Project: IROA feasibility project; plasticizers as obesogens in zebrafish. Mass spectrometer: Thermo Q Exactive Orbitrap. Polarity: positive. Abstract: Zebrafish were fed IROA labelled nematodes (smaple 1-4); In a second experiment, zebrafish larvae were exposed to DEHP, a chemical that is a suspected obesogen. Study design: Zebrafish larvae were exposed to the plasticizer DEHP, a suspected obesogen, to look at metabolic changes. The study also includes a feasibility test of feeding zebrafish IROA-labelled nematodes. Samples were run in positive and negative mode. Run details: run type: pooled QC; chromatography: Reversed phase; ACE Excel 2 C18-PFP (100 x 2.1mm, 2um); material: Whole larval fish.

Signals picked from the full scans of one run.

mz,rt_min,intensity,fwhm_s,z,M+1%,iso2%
220.118,6.62,1.4e6,2,1,10,1
139.073,6.62,1.2e6,2,1,6,-
119.049,6.62,5.8e5,2,-,-,-
99.080,6.62,5.5e5,2,1,8,-
116.546,6.62,3.4e5,2,-,-,-
107.541,6.62,3.3e5,3,-,-,-
150.049,6.62,2.1e5,2,2,13,-
242.099,6.62,1.4e5,2,-,-,-
128.054,6.63,3.4e5,2,-,-,-
124.087,6.63,1.4e5,74,-,-,-
158.081,6.63,1.1e6,8,1,8,-
145.086,6.63,4.0e5,2,1,7,-
180.063,6.63,2.0e5,9,1,9,-
127.075,6.64,9.5e5,2,1,7,-
167.068,6.64,7.3e5,2,1,7,-
162.112,6.64,2.2e5,2,1,8,-
246.145,6.64,1.6e5,2,1,11,-
194.118,6.64,8.9e5,12,-,-,-
195.122,6.65,1.3e6,2,1,8,1
240.180,6.65,3.4e5,2,1,12,-
134.045,6.65,2.7e5,2,-,-,-
276.144,6.66,2.0e5,2,1,13,-
221.092,6.67,2.1e5,2,1,13,-
160.096,6.68,1.7e5,3,1,7,-
262.165,6.69,3.9e5,2,1,13,-
240.120,6.72,2.3e5,2,1,10,-
305.085,6.73,3.1e5,2,1,12,-
151.062,6.73,2.3e5,2,1,7,-
283.104,6.73,1.7e5,2,1,13,-
146.117,6.74,1.1e6,2,1,8,-
101.071,6.74,2.2e5,82,-,-,-
227.102,6.74,1.7e5,3,1,12,-
202.144,6.75,3.4e5,2,1,11,-
367.149,6.75,2.2e5,2,1,21,-
147.076,6.75,2.1e5,2,1,5,-
173.129,6.76,2.5e5,2,1,10,-
240.101,6.77,5.7e5,2,1,18,-
262.083,6.77,2.6e5,2,1,14,-
247.128,6.77,1.6e5,3,1,12,-
176.972,6.77,1.5e5,81,-,-,-
233.126,6.79,6.1e5,2,2,23,-
145.035,6.80,3.4e5,155,-,-,-
141.091,6.80,6.0e5,2,1,7,-
177.112,6.80,3.4e5,2,1,10,-
159.102,6.80,3.0e5,2,1,10,-
260.149,6.80,2.6e5,2,1,13,-
199.094,6.80,1.6e5,2,1,9,-
128.546,6.80,1.5e5,2,-,-,-
127.047,6.81,2.8e5,2,-,-,-
286.103,6.82,1.8e5,2,1,16,-
154.061,6.82,1.8e5,2,-,-,-
135.102,6.82,7.0e5,2,1,7,-
157.083,6.82,6.1e5,2,1,7,-
237.158,6.82,2.7e5,2,2,25,-
189.123,6.83,4.6e5,2,1,9,-
119.523,6.83,2.1e5,2,-,-,-
129.030,6.83,1.8e5,2,-,-,-
123.044,6.84,6.2e5,2,1,7,-
137.534,6.84,5.9e5,2,-,-,-
204.122,6.84,5.3e5,2,1,11,-
233.149,6.84,4.4e5,2,1,12,-
178.038,6.84,2.7e5,2,2,15,-
238.038,6.84,2.4e5,2,1,11,-
140.538,6.84,2.0e5,2,-,-,-
138.091,6.84,5.8e5,2,1,8,-
231.170,6.84,1.4e5,2,1,15,-
152.070,6.85,4.3e5,2,1,10,-
228.134,6.86,1.5e5,2,2,19,-
232.027,6.86,6.4e5,2,1,10,4
189.102,6.87,1.7e5,2,-,-,-
221.092,6.89,3.7e5,3,1,12,-
111.044,6.91,2.3e5,2,1,7,-
180.102,6.91,2.2e5,2,1,10,-
129.055,6.91,1.7e5,3,-,-,-
197.066,6.91,1.4e5,2,-,-,-
213.098,6.92,1.5e5,2,-,-,-
203.091,6.93,7.4e5,2,1,11,2
225.072,6.93,6.9e5,2,1,9,-
141.536,6.93,5.6e5,2,-,-,-
220.118,6.93,4.9e5,2,1,9,-
150.541,6.93,3.3e5,2,2,11,-
149.059,6.93,2.7e5,2,1,7,-
248.148,6.93,1.9e5,2,1,12,-
167.070,6.93,1.6e5,2,1,12,-
162.049,6.93,1.3e5,2,2,16,-
170.117,6.93,1.5e5,2,-,-,-
183.099,6.94,2.5e5,2,1,7,-
143.106,6.94,2.2e5,2,-,-,-
295.006,6.94,1.7e5,3,-,-,-
230.138,6.94,1.5e5,2,-,-,-
89.507,6.95,1.6e5,51,-,-,-
173.129,6.96,4.0e5,2,1,10,-
231.133,6.96,3.5e5,2,1,10,-
127.075,6.96,2.6e5,3,1,7,-
159.065,6.96,1.9e5,2,1,9,-
173.081,6.96,2.8e5,2,1,8,-
191.091,6.96,2.0e5,2,1,8,-
155.070,6.96,1.8e5,2,-,-,-
157.086,6.97,2.0e5,2,-,-,-
230.186,6.97,3.6e5,2,1,10,-
311.122,6.98,2.1e5,2,1,17,-
160.097,6.98,7.8e5,3,1,8,-
189.102,6.99,5.0e5,2,1,11,-
271.040,7.00,1.0e6,2,1,10,-
261.011,7.00,8.1e5,2,1,6,31
151.040,7.00,7.2e5,2,2,13,-
148.537,7.00,4.5e5,2,-,-,-
182.069,7.00,2.6e5,2,-,-,-
139.532,7.00,2.0e5,2,-,-,-
261.143,7.00,1.6e5,2,1,11,-
241.071,7.00,1.5e5,1,2,19,-
229.563,7.00,1.4e5,2,2,15,-
220.558,7.00,1.4e5,2,2,20,-
90.976,7.00,1.4e5,48,-,-,-
130.065,7.01,1.4e5,4,-,-,-
195.113,7.01,9.4e5,2,1,12,-
171.113,7.03,1.4e5,2,1,10,-
231.170,7.03,7.1e5,2,1,12,-
129.055,7.04,1.1e6,2,1,6,-
111.044,7.04,1.0e6,2,1,6,-
122.528,7.04,8.5e5,2,-,-,-
134.036,7.04,8.2e5,2,-,-,-
101.060,7.04,4.7e5,2,1,10,-
147.065,7.04,3.3e5,2,1,6,29
169.047,7.04,3.0e5,2,1,7,-
131.534,7.04,1.6e5,2,-,-,-
226.038,7.04,1.4e5,2,1,10,-
185.080,7.04,1.3e6,4,1,10,-
134.044,7.05,2.2e5,2,-,-,-
312.129,7.05,1.7e5,2,1,13,-
174.053,7.06,8.8e5,2,1,9,-
178.123,7.06,2.6e5,9,-,-,-
197.128,7.06,1.4e5,2,1,9,-
136.539,7.07,2.9e5,2,-,-,-
125.031,7.07,2.2e5,2,-,-,-
239.148,7.07,9.4e5,2,1,10,2
261.130,7.07,8.2e5,2,1,11,2
256.174,7.07,4.4e5,2,1,11,-
284.206,7.07,2.2e5,2,1,16,-
139.052,7.07,1.4e5,2,-,-,-
162.049,7.07,2.5e5,2,2,15,-
167.070,7.08,7.2e5,2,1,10,-
220.118,7.08,5.2e5,4,1,10,-
225.072,7.08,5.2e5,4,1,10,-
150.541,7.08,5.0e5,3,2,12,-
203.091,7.08,4.3e5,4,1,11,-
139.075,7.08,4.1e5,2,-,-,-
141.536,7.08,2.8e5,3,-,-,-
136.073,7.08,4.7e5,4,-,-,-
193.094,7.09,1.3e6,2,1,9,-
113.060,7.09,9.0e5,2,1,7,-
171.112,7.09,6.8e5,2,1,10,-
154.086,7.09,4.2e5,2,1,7,-
126.091,7.09,3.6e5,2,1,7,-
126.039,7.09,1.7e5,2,-,-,-
160.096,7.10,9.7e5,2,1,8,-
142.086,7.10,2.1e5,2,1,9,-
182.080,7.10,1.7e5,3,-,-,-
99.512,7.11,3.1e5,82,-,-,-
231.120,7.12,4.9e5,2,1,9,-
209.138,7.12,3.5e5,2,1,10,-
201.109,7.12,2.2e5,2,1,9,-
100.510,7.13,1.5e5,82,-,-,-
150.541,7.14,7.8e5,2,2,12,-
139.075,7.14,7.1e5,2,1,8,-
141.536,7.14,4.2e5,2,-,-,-
111.080,7.14,1.4e5,2,-,-,-
167.070,7.14,1.2e6,2,1,9,-
220.118,7.14,9.7e5,2,1,9,-
225.072,7.14,9.2e5,2,1,10,-
162.049,7.14,4.5e5,2,2,15,-
203.091,7.14,3.2e5,2,1,11,-
158.117,7.14,3.1e5,2,1,10,-
230.138,7.15,3.1e5,2,1,11,-
214.090,7.16,2.0e5,2,1,13,-
399.233,7.16,2.2e5,2,1,21,-
261.143,7.17,3.1e5,2,1,13,-
275.109,7.19,2.0e5,2,1,11,-
196.060,7.19,3.2e5,2,-,-,-
121.028,7.19,3.1e5,2,1,7,-
255.133,7.19,1.6e5,2,1,15,-
231.170,7.22,3.6e5,2,1,13,-
197.066,7.23,5.9e5,2,1,6,-
168.063,7.23,2.4e5,2,1,7,-
88.039,7.23,2.0e5,2,-,-,-
89.507,7.23,1.7e5,10,-,-,-
267.170,7.24,1.8e5,2,1,15,-
181.084,7.24,2.5e5,2,1,7,-
141.091,7.24,2.1e5,3,1,8,-
192.069,7.27,4.1e5,2,-,-,-
139.075,7.28,6.8e5,2,1,8,-
161.057,7.28,2.4e5,2,1,9,-
196.096,7.28,2.1e5,2,1,11,-
229.154,7.28,1.5e5,2,1,14,-
351.524,7.28,2.9e5,2,3,53,-
259.074,7.30,1.3e5,2,1,12,-
166.086,7.31,1.4e6,2,1,10,-
158.117,7.31,1.3e6,2,1,8,-
173.117,7.31,4.9e5,2,1,8,-
127.039,7.31,2.5e5,2,1,6,-
135.554,7.31,1.7e5,2,-,-,-
191.128,7.31,4.0e5,2,1,10,-
155.107,7.31,3.8e5,2,1,9,-
213.109,7.31,2.2e5,2,1,9,-
181.084,7.32,4.3e5,2,1,7,-
141.091,7.32,2.9e5,2,1,8,-
159.102,7.32,1.6e5,2,1,14,-
127.075,7.33,2.3e5,3,1,8,-
300.201,7.33,1.0e6,2,1,12,-
305.156,7.33,5.6e5,2,1,15,-
283.174,7.33,5.4e5,2,1,12,-
161.064,7.33,1.8e5,2,2,12,-
153.127,7.34,5.8e5,2,1,11,-
135.117,7.34,1.6e5,2,1,10,-
276.135,7.35,2.0e5,2,1,16,28
144.982,7.35,3.1e5,20,1,5,47
191.128,7.37,5.9e5,2,1,8,3
173.117,7.37,5.2e5,2,1,9,-
155.107,7.37,4.2e5,2,1,9,-
253.117,7.37,1.9e5,2,1,13,-
89.507,7.37,1.6e5,6,-,-,-
137.096,7.37,1.3e5,2,-,-,-
213.109,7.37,2.7e5,2,1,11,-
203.053,7.38,6.2e5,2,1,7,-
151.040,7.38,2.9e5,2,2,10,-
160.045,7.38,5.6e5,2,2,12,-
171.553,7.38,4.8e5,2,2,14,-
182.069,7.38,3.6e5,2,-,-,-
271.041,7.38,2.5e5,1,1,10,-
101.527,7.39,1.9e5,4,-,-,-
254.136,7.39,7.4e5,1,1,12,-
233.095,7.39,4.5e5,11,-,-,-
192.138,7.39,4.0e5,3,1,15,-
126.055,7.39,2.7e5,3,1,7,-
152.070,7.40,1.9e5,2,1,8,-
236.127,7.40,1.4e5,2,1,16,-
196.060,7.42,6.9e5,2,1,10,-
121.028,7.42,2.8e5,2,1,7,-
253.163,7.42,2.2e5,2,1,15,-
275.145,7.43,1.9e5,2,1,13,-
367.149,7.43,1.3e5,2,1,18,-
82.022,7.43,1.3e5,55,-,-,-
197.128,7.45,3.9e5,2,1,10,-
113.096,7.45,1.6e5,2,-,-,-
148.544,7.45,3.9e5,2,-,-,-
239.088,7.45,3.9e5,2,1,10,-
217.107,7.45,2.8e5,2,1,12,-
314.179,7.45,2.0e5,2,1,12,-
234.133,7.45,1.9e5,2,1,11,-
319.136,7.45,1.6e5,2,1,13,-
157.549,7.45,1.4e5,2,-,-,-
181.084,7.46,4.7e5,2,1,8,-
159.102,7.46,5.5e5,2,1,11,-
141.091,7.46,5.1e5,2,1,8,-
176.128,7.46,2.1e5,2,-,-,-
181.060,7.46,3.9e5,2,1,8,9
191.128,7.47,1.8e5,2,-,-,-
155.107,7.47,1.4e5,3,-,-,-
152.070,7.47,5.9e5,2,1,9,-
254.136,7.47,2.5e5,2,1,14,-
202.086,7.47,2.2e5,2,-,-,-
144.541,7.48,1.2e6,2,-,-,-
156.049,7.48,6.3e5,2,2,12,-
135.536,7.48,5.9e5,2,-,-,-
115.039,7.48,5.5e5,2,1,7,-
140.528,7.48,5.5e5,2,-,-,-
152.036,7.48,4.0e5,2,2,15,-
87.044,7.48,1.3e5,2,-,-,-
191.091,7.48,1.3e5,2,-,-,-
133.033,7.48,1.3e5,2,-,-,-
231.170,7.49,9.4e5,2,1,12,-
223.107,7.49,4.4e5,2,1,10,-
104.030,7.49,2.1e5,38,-,-,-
148.112,7.49,2.1e5,2,-,-,-
165.139,7.49,1.8e5,2,-,-,-
448.732,7.49,1.3e5,2,2,38,-
211.082,7.50,1.5e5,3,-,-,-
143.045,7.51,3.8e5,2,-,-,-
276.181,7.51,2.8e5,2,1,17,-
136.076,7.51,1.4e5,2,-,-,-
163.057,7.51,8.9e5,2,2,15,-
239.088,7.51,8.1e5,1,1,10,-
154.051,7.51,6.1e5,2,2,14,-
224.079,7.51,4.6e5,1,2,18,-
160.133,7.51,4.0e5,2,1,8,-
131.036,7.51,2.9e5,2,-,-,-
140.041,7.51,2.4e5,2,-,-,-
133.538,7.51,2.3e5,2,-,-,-
217.107,7.51,2.1e5,2,1,11,-
134.555,7.51,1.5e5,2,-,-,-
105.070,7.51,1.4e5,2,-,-,-
215.075,7.51,1.4e5,1,2,17,-
284.080,7.51,1.9e5,2,-,-,-
207.112,7.52,1.7e5,2,-,-,-
191.128,7.53,2.1e5,3,1,9,-
173.117,7.53,2.0e5,3,1,12,-
125.059,7.53,1.7e5,3,1,9,-
156.102,7.54,1.0e6,2,1,8,-
327.200,7.54,3.9e5,2,1,20,-
168.073,7.54,2.0e5,2,2,13,-
344.226,7.54,1.4e6,2,1,16,2
349.183,7.54,4.9e5,2,1,16,-
245.135,7.54,2.9e5,2,1,10,-
178.084,7.54,2.4e5,2,1,10,12
165.054,7.54,1.8e5,2,1,9,-
229.118,7.54,1.7e5,2,-,-,-
179.581,7.54,1.6e5,2,2,17,-
267.134,7.54,1.4e5,2,1,18,-
181.084,7.55,2.9e5,2,1,7,43
153.091,7.55,2.7e5,4,1,14,-
171.065,7.55,2.6e5,2,1,9,-
141.091,7.55,7.5e5,2,1,9,-
159.102,7.55,3.6e5,2,1,9,-
176.128,7.55,1.7e5,2,-,-,-
155.107,7.55,1.5e5,4,-,-,-
153.044,7.56,5.6e5,2,2,18,-
141.536,7.56,6.2e5,2,-,-,-
149.060,7.56,5.9e5,2,1,10,-
203.092,7.56,5.4e5,2,1,11,-
391.134,7.56,4.3e5,2,1,20,-
167.070,7.56,3.4e5,2,-,-,-
121.065,7.56,2.9e5,2,1,10,-
245.113,7.56,2.8e5,2,1,12,-
232.118,7.56,1.4e5,2,-,-,-
216.123,7.57,7.1e5,3,1,13,-
214.107,7.57,1.8e5,2,-,-,-
74.060,7.57,1.5e5,37,-,-,-
244.663,7.57,3.3e5,2,2,23,-
127.047,7.59,2.7e5,2,-,-,-
224.091,7.59,2.3e5,2,1,11,-
115.075,7.59,8.5e5,2,1,7,-
171.099,7.59,1.4e6,9,-,-,-
149.117,7.59,8.7e5,9,-,-,-
213.073,7.59,8.1e5,2,1,9,-
144.541,7.59,6.4e5,2,-,-,-
115.039,7.59,4.1e5,2,1,5,-
199.096,7.59,2.8e5,2,1,12,-
190.107,7.59,2.6e5,2,1,7,-
131.106,7.59,1.3e5,8,-,-,-
140.068,7.60,9.4e5,4,1,6,-
156.049,7.60,3.8e5,2,2,12,-
135.536,7.60,3.0e5,2,-,-,-
129.055,7.60,2.7e5,2,1,5,-
202.090,7.60,1.7e5,2,-,-,-
194.175,7.60,1.5e5,9,1,10,-
157.086,7.62,9.3e5,2,1,9,-
179.068,7.62,8.8e5,2,1,9,-
174.113,7.62,5.5e5,2,1,10,-
202.144,7.62,2.6e5,2,1,13,-
170.081,7.62,2.6e5,2,-,-,-
139.076,7.62,1.9e5,2,-,-,-
245.136,7.62,1.3e5,2,-,-,-
129.091,7.62,7.1e5,2,1,7,-
122.547,7.62,2.0e5,30,-,-,-
134.054,7.62,1.4e5,1,-,-,-
111.080,7.62,1.3e5,2,-,-,-
226.071,7.63,1.8e5,2,-,-,-
272.160,7.64,2.0e5,2,-,-,-
108.536,7.64,1.7e5,1,-,-,-
261.123,7.64,1.9e5,2,-,-,-
75.030,7.65,1.8e5,2,-,-,-
162.110,7.65,6.1e5,2,-,-,-
119.071,7.65,2.6e5,1,-,-,-
300.086,7.65,2.4e5,2,-,-,-
147.099,7.65,2.2e5,1,-,-,-
415.223,7.65,1.7e5,2,-,-,-
118.065,7.65,1.1e6,2,-,-,-
169.126,7.65,1.1e6,2,-,-,-
392.189,7.65,8.6e5,2,1,34,-
423.242,7.65,8.4e5,1,1,18,-
155.090,7.65,8.1e5,2,-,-,-
144.081,7.65,7.9e5,2,1,11,-
190.084,7.65,7.5e5,2,-,-,-
126.092,7.65,5.9e5,2,-,-,-
74.024,7.65,5.6e5,2,-,-,-
151.544,7.65,4.8e5,2,-,-,-
237.114,7.65,4.3e5,2,-,-,-
154.114,7.65,3.9e5,2,-,-,-
170.060,7.65,3.8e5,2,-,-,-
84.960,7.65,3.4e5,3,-,-,-
254.088,7.65,3.2e5,3,-,-,-
89.507,7.65,2.8e5,17,-,-,-
153.106,7.65,2.6e5,2,-,-,-
363.161,7.65,2.3e5,2,-,-,-
132.077,7.65,2.0e5,2,-,-,-
358.206,7.65,2.0e5,2,-,-,-
246.072,7.65,1.8e5,2,-,-,-
200.104,7.65,1.7e5,2,-,-,-
229.589,7.65,1.7e5,2,-,-,-
124.084,7.65,1.6e5,2,-,-,-
132.081,7.66,1.3e6,2,1,16,-
139.095,7.66,1.2e6,2,-,-,-
214.127,7.66,9.5e5,2,-,-,-
117.056,7.66,8.7e5,2,1,9,-
141.110,7.66,8.7e5,2,-,-,-
431.259,7.66,8.4e5,2,-,-,-
160.076,7.66,7.6e5,2,-,-,-
143.072,7.66,4.7e5,2,1,16,-
125.083,7.66,4.4e5,2,-,-,-
115.053,7.66,3.2e5,2,-,-,-
